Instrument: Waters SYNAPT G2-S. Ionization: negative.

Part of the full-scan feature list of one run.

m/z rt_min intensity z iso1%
698.310 6.21 3.5e3 - -
675.305 6.21 2.4e3 2 67
359.172 6.21 2.0e3 - -
690.312 6.21 2.0e3 2 50
431.229 6.23 3.7e3 - -
375.203 6.23 3.3e3 - -
169.123 6.23 3.0e3 - -
495.225 6.23 2.0e3 - -
352.122 6.23 7.3e2 - -
393.066 6.23 4.8e2 - -
230.020 6.23 3.8e2 - -
351.055 6.26 4.7e3 1 17
489.068 6.26 2.3e3 - -
406.135 6.26 9.7e2 - -
431.190 6.26 6.0e2 - -
210.113 6.27 4.2e3 - -
392.135 6.27 2.0e3 1 25
419.228 6.27 2.0e3 - -
301.201 6.27 1.5e3 - -
255.160 6.27 1.5e3 - -
284.152 6.27 8.3e2 - -
457.206 6.27 5.2e2 - -
499.177 6.27 4.6e2 - -
441.213 6.27 4.5e2 - -
292.122 6.29 1.3e3 - -
617.282 6.29 9.6e2 2 96
461.240 6.29 9.3e2 - -
397.116 6.29 5.0e2 - -
229.144 6.29 4.2e2 - -
357.147 6.31 5.4e3 - -
377.070 6.31 4.8e3 1 20
371.133 6.31 3.8e3 - -
113.024 6.31 2.9e3 - -
285.134 6.31 1.9e3 - -
399.167 6.31 1.8e3 - -
445.244 6.31 1.4e3 - -
1189.571 6.31 1.4e3 1 50
307.032 6.31 1.3e3 - -
149.060 6.31 9.7e2 - -
264.125 6.31 8.6e2 - -
429.177 6.32 5.6e3 1 27
525.235 6.32 4.8e3 1 32
337.132 6.32 3.5e3 - -
411.167 6.32 1.7e3 - -
371.208 6.32 1.5e3 - -
409.187 6.32 1.3e3 - -
427.160 6.32 8.3e2 - -
379.012 6.32 7.8e2 - -
459.096 6.32 6.4e2 - -
386.191 6.32 3.5e2 - -
212.129 6.34 4.0e3 - -
375.203 6.34 3.9e3 1 20
285.077 6.34 2.8e3 - -
473.074 6.34 2.6e3 - -
348.149 6.34 2.4e3 - -
214.145 6.34 1.7e3 - -
271.155 6.34 1.7e3 - -
497.203 6.34 1.6e3 - -
563.273 6.34 1.5e3 - -
196.098 6.34 1.5e3 - -
417.213 6.34 1.1e3 - -
243.034 6.34 5.0e2 - -
200.129 6.36 5.5e3 - -
957.508 6.36 3.4e3 - -
1003.513 6.36 3.1e3 - -
329.161 6.36 2.7e3 - -
407.172 6.36 1.6e3 - -
489.103 6.36 1.3e3 - -
219.067 6.36 5.7e2 - -
443.229 6.36 5.6e2 - -
337.087 6.36 4.2e2 - -
175.024 6.38 3.9e3 - -
375.156 6.38 3.0e3 - -
334.166 6.38 2.5e3 - -
455.193 6.38 2.3e3 1 31
193.035 6.38 1.4e3 - -
155.107 6.38 1.2e3 - -
487.220 6.38 3.8e2 - -
313.071 6.38 3.7e2 - -
719.315 6.39 4.5e3 2 97
364.180 6.39 3.7e3 - -
337.039 6.39 3.7e3 1 20
215.128 6.39 2.8e3 - -
389.181 6.39 1.5e3 - -
399.203 6.39 1.4e3 - -
267.124 6.39 1.4e3 - -
459.224 6.39 1.2e3 - -
358.133 6.39 1.0e3 - -
453.177 6.39 5.9e2 - -
418.224 6.39 5.3e2 - -
274.111 6.39 5.0e2 - -
393.029 6.39 4.8e2 - -
535.147 6.41 2.2e3 - -
249.116 6.41 1.8e3 - -
263.129 6.41 1.3e3 - -
513.167 6.41 1.1e3 - -
413.182 6.41 1.1e3 - -
346.133 6.41 8.8e2 - -
370.984 6.41 8.2e2 - -
235.134 6.41 7.9e2 - -
